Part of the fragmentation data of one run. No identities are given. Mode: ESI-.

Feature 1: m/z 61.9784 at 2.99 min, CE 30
(61.9870; 999)

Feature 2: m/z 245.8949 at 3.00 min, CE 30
(61.9870; 999) | (199.9013; 410) | (245.8949; 397)

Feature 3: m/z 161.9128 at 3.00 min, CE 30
(61.9870; 70) | (115.9196; 999) | (161.9128; 308)

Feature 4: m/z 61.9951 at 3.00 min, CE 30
(61.9870; 999)

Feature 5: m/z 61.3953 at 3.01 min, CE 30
(61.3938; 459) | (61.5801; 126) | (61.8529; 999)

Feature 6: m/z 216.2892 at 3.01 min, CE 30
(55.2747; 209) | (58.2465; 225) | (61.9870; 243) | (124.8904; 453) | (126.3088; 210) | (141.7474; 263) | (159.2534; 239) | (188.8942; 999)

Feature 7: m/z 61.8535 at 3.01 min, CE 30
(61.9870; 999)

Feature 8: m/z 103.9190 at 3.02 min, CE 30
(103.9191; 999) | (103.9409; 6)

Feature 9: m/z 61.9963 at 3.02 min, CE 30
(61.9870; 999)

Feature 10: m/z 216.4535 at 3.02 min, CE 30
(60.6406; 160) | (61.2526; 161) | (85.0281; 409) | (124.8905; 436) | (161.4619; 187) | (188.8948; 999)

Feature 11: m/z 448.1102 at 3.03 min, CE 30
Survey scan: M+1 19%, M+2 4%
(61.9870; 999)

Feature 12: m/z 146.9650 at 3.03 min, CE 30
(61.9870; 999)

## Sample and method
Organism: Arabidopsis thaliana
Acquired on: Thermo Q Exactive HF hybrid Orbitrap
Method: HILIC amide, negative mode
Material: plant tissue
Title: Arabidopsis Nit1 knockout metabolomics
